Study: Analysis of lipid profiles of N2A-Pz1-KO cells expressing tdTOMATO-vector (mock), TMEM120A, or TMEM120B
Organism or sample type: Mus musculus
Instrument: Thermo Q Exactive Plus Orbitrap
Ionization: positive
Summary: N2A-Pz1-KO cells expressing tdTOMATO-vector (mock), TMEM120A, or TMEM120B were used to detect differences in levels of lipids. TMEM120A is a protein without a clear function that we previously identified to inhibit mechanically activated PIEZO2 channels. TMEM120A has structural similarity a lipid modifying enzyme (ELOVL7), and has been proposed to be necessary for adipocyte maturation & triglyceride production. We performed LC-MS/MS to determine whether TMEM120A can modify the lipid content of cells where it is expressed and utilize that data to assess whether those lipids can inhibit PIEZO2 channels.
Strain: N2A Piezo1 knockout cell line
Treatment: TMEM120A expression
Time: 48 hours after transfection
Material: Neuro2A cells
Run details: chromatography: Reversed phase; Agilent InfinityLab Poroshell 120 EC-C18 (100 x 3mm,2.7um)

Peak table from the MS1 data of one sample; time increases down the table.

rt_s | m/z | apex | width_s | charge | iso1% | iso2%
577 | 668.4487 | 3.5e5 | 8 | 1 | 34 | -
577 | 623.4743 | 2.1e5 | 12 | - | - | -
577 | 494.3594 | 1.7e5 | 11 | - | - | -
577 | 522.7375 | 1.2e5 | 7 | - | - | -
577 | 600.4821 | 1.1e5 | 12 | - | - | -
577 | 535.3575 | 1.0e5 | 13 | - | - | -
577 | 1039.6679 | 6.4e5 | 7 | - | - | -
577 | 552.3287 | 5.2e5 | 15 | - | - | -
577 | 580.4071 | 4.5e5 | 12 | 1 | 27 | -
577 | 504.3426 | 2.9e5 | 4 | 1 | 49 | -
577 | 626.3392 | 2.6e5 | 10 | - | - | -
577 | 341.2654 | 2.5e5 | 9 | - | - | -
577 | 1049.6541 | 1.5e5 | 18 | - | - | -
577 | 691.3133 | 1.3e5 | 12 | - | - | -
577 | 1022.6250 | 1.1e5 | 8 | - | - | -
577 | 363.2885 | 1.1e5 | 17 | - | - | -
578 | 320.2788 | 3.3e5 | 13 | - | - | -
578 | 805.0100 | 2.8e5 | 7 | 1 | 38 | -
578 | 1072.7271 | 1.9e5 | 5 | 1 | 60 | -
578 | 549.3140 | 1.7e5 | 10 | - | - | -
578 | 792.0021 | 1.6e5 | 6 | 2 | 123 | -
578 | 1041.6775 | 1.4e5 | 6 | - | - | -
578 | 521.9743 | 1.4e5 | 9 | - | - | -
578 | 1055.1885 | 1.3e5 | 3 | - | - | -
578 | 698.4589 | 2.2e5 | 11 | - | - | -
578 | 306.2995 | 2.2e5 | 22 | - | - | -
578 | 624.4782 | 1.1e5 | 3 | - | - | -
578 | 436.2605 | 1.0e5 | 11 | - | - | -
578 | 330.3359 | 1.0e5 | 11 | - | - | -
578 | 638.2954 | 8.9e4 | 7 | - | - | -
579 | 560.3102 | 8.9e5 | 15 | 1 | 33 | -
579 | 303.2523 | 7.0e5 | 11 | 1 | 19 | -
579 | 1046.7109 | 2.7e5 | 9 | 1 | 23 | -
579 | 424.2895 | 1.3e5 | 15 | - | - | -
579 | 320.2423 | 1.3e5 | 10 | - | - | -
579 | 760.5761 | 4.0e5 | 9 | 1 | 41 | -
579 | 325.2342 | 3.0e5 | 13 | - | - | -
579 | 389.2654 | 1.4e5 | 13 | - | - | -
579 | 553.3317 | 1.4e5 | 11 | - | - | -
579 | 549.8155 | 1.3e5 | 8 | - | - | -
